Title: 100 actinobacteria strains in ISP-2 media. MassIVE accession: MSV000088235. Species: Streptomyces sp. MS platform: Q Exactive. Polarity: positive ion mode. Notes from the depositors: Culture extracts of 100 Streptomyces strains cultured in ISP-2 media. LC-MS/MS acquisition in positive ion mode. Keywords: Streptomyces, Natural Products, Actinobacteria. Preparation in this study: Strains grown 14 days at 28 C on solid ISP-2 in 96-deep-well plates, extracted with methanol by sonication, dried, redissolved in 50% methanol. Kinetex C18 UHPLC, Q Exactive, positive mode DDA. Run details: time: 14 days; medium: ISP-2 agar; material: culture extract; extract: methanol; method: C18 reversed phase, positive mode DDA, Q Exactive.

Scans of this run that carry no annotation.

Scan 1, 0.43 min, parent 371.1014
285.0099	100
355.0702	50
268.9785	17
286.0096	17
114.0735	15
356.0707	13
303.0202	11
299.0620	6
269.9782	3
167.0555	3
308.0254	3
339.0391	2
266.9987	2
313.3853	2

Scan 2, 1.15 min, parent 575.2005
261.1448	100
132.1021	58
315.0642	48
333.0746	43
243.1342	37
356.0905	27
244.1179	12
338.0802	11
317.1162	11
410.1387	9
225.1239	9
446.1601	8
444.1064	7
575.2009	6
198.1123	6
316.0668	6
262.1482	6
334.0775	5

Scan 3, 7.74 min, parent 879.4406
429.0949	100
381.0735	79
879.4407	66
861.4304	58
342.0626	49
411.0839	43
382.0801	17
287.0197	14
862.4305	12
430.1015	12
399.0839	10
324.0515	9
831.4208	9
849.4321	9
354.0629	9
310.0367	8
325.0600	7
843.4177	7

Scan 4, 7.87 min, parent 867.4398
429.0946	100
381.0734	74
867.4406	72
342.0627	60
849.4285	51
411.0837	48
850.4335	19
123.0804	16
430.0978	14
382.0791	12
123.0416	12
819.4179	10
299.2585	10
607.5659	10
287.0196	10
354.0629	9
137.0572	9
326.0679	8

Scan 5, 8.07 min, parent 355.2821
355.2823	100
201.1024	19
229.0974	11
202.1059	2
300.1959	2
230.1009	1
308.8999	1
311.2123	1
109.1012	1
123.0805	1
123.0419	1
127.1119	1

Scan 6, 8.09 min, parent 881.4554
429.0947	100
381.0734	74
881.4562	65
863.4448	53
342.0621	43
411.0840	41
382.0789	17
864.4481	16
430.1008	14
324.0515	13
123.0416	11
833.4335	10
287.0201	9
310.0358	9
851.4444	9
845.4332	9
123.0804	8
399.0840	8

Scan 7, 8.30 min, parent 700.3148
659.2880	100
660.2916	22
700.3148	17
123.0418	3
123.0804	2

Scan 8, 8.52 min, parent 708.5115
551.3290	100
495.2666	69
607.3920	67
552.3318	20
608.3960	17
663.4540	16
496.2697	11
439.2033	6
566.4854	4
664.4568	4
567.4889	3
123.0805	3
566.5237	3
123.0416	2

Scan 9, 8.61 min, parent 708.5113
551.3289	100
495.2662	64
607.3917	60
552.3325	22
663.4531	17
608.3955	16
496.2694	11
439.2031	7
123.0803	5
447.3581	4
245.1856	4
607.3439	3
313.9825	3
313.9497	3
313.9656	3
664.4556	3
314.0003	3
566.4870	2

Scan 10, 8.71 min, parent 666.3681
621.3110	100
509.1857	30
622.3148	17
335.1776	10
565.2477	8
453.1223	7
271.2061	5
279.1148	4
433.1538	4
223.0522	4
510.1884	4
566.2516	3
215.1435	2
109.0648	2
304.3321	2
123.0805	2
113.0597	2
328.1003	2

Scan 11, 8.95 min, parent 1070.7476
643.3824	100
625.3716	60
479.3849	41
296.1973	24
644.3814	20
526.3034	20
592.4675	18
564.4736	17
382.3682	16
215.1393	13
661.3928	13
410.3636	13
383.2291	12
512.2869	11
300.1923	11
615.3881	10
313.9642	10
626.3755	9

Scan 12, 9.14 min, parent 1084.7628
643.3823	100
625.3713	58
493.4003	38
526.3024	25
661.3918	24
296.1974	20
396.3837	16
578.4899	16
447.2596	15
606.4828	15
644.3832	14
383.2292	13
597.3759	12
424.3785	12
530.2971	11
409.2814	11
626.3751	10
544.3155	10
